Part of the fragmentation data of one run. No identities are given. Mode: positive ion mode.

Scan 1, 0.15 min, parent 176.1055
176.1055  8271
161.0831  950
159.1190  535
154.8379  444
149.0607  713
140.0739  526
136.0845  646
136.0641  450
135.0793  10000
134.0712  6104
131.0867  776
121.0657  668
120.0899  526
120.0571  518
108.0696  955
107.0504  555
95.0870  522
95.0617  2194
94.0540  2396
93.0715  641
89.8771  398
88.0229  3142
87.0453  537
86.0248  643
83.0614  734
82.0531  4607
81.0461  481

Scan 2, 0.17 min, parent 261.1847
205.1238  3556
149.0251  10000
116.0542  2537
83.0268  1818

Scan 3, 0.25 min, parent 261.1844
261.1846  10000
205.1251  817
186.9285  482
149.0235  3882
116.0539  781

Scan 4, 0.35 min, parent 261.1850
261.1850  10000
205.1241  868
159.0651  455
154.2006  421
149.0251  2455
137.0149  381

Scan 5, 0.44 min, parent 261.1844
261.1847  10000
205.1244  803
149.0253  3162
79.9114  442

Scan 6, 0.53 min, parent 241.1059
241.1083  10000
225.0923  1035
224.1281  675
223.0628  712
222.1157  515
191.0254  1140
182.0814  550
179.0842  927
179.0719  1112
173.0120  1339
172.9894  606
151.0769  604
141.0676  514
139.0751  523
137.0596  751
121.0662  565
111.0456  560
109.0652  622
107.0496  595
100.1125  958
99.0445  1284
97.0652  611
95.0506  892
93.0704  543
85.0289  544
84.0449  547
83.0505  649
81.0705  676

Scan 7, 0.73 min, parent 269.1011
269.1043  10000
253.0739  1372
252.1592  2206
251.0939  1345
235.0657  1498
207.0682  1483
205.0889  1525
175.0964  2037
173.0144  1552
167.0707  2426
165.0569  1487
163.0987  1377
163.0769  1447
153.0932  1584
153.0566  1326
151.0983  1757
137.0614  1636
136.0634  1504
125.0614  1554
111.0454  1323
109.0652  2494
99.0455  1953
97.0662  1401
95.0496  3284
87.0447  2312
85.0297  1445
83.0504  1520
81.0712  1731

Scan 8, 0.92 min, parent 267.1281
267.1320  10000
251.0936  580
251.0613  213
250.1489  216
250.1106  294
248.1685  282
233.0081  409
224.1294  236
209.0788  461
207.1032  392
167.1069  417
167.0722  267
163.0773  214
149.0963  324
136.0635  325
135.0821  213
125.0616  238
123.0819  241
121.0664  213
109.0663  449
107.0871  428
105.0716  233
102.1294  295
99.0445  330
95.0867  204
95.0496  425
93.0713  274
85.0297  285

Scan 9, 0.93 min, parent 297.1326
281.1056  2149
280.1591  2189
280.1274  1810
279.0880  1223
267.0875  1507
262.1134  2877
257.0135  1793
238.1108  2600
235.1208  3718
235.0972  1858
220.0967  3753
178.0860  10000
163.0769  1971
153.0928  1804
125.0613  2027
123.0819  2471
109.0663  3427
107.0868  2045
107.0507  2890
103.0406  2830
102.1292  4342
99.0446  4323
97.0662  1999
95.0505  3518
93.0709  1207
87.0454  2727
85.0297  3151
83.0500  1801

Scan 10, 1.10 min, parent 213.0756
213.0743  6468
204.0316  5176
195.1042  4957
195.0649  4756
188.0367  8879
186.0209  5341
170.0262  6977
167.0702  8261
153.0908  5152
153.0545  5108
151.0752  9285
151.0390  5964
149.0597  5943
137.0615  4737
125.0598  9377
123.0806  6674
121.0648  4556
114.0917  4512
111.0808  5655
109.0651  10000
107.0859  5176
105.0703  4689
99.0444  6073
97.0663  6284
95.0495  6311
93.0703  5387
91.0547  5818
81.0705  4946

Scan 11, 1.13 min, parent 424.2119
329.1379  551
312.1318  692
311.1274  4463
234.0647  2307
217.0574  771
216.0542  10000
198.0467  1536
188.0614  252
114.0925  243
84.9611  585

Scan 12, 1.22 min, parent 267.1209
251.0934  6063
251.0622  4522
250.1122  3496
248.1644  4902
245.0139  4973
233.0481  4098
227.0033  4166
209.0823  6277
208.1002  4240
167.1089  3997
162.0914  5998
149.0962  5394
149.0616  3723
147.0824  3835
137.0613  3680
135.0822  4401
125.0611  3486
123.0822  5861
121.0663  4013
111.0822  4259
109.0653  5992
107.0870  3688
103.0394  7091
99.0445  10000
97.0662  4779
95.0869  4828
95.0507  5057
81.0705  5508

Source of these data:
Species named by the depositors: Bike
Instrument: Q Exactive
Preparation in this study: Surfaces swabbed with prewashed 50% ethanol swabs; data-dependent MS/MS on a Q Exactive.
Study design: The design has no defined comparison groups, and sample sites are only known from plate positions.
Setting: bike and helmet surfaces
Material: swab of bike, helmet or lock surface
Extract: 50% ethanol swab
Title: Wide MS Course Human Habitat Group 1
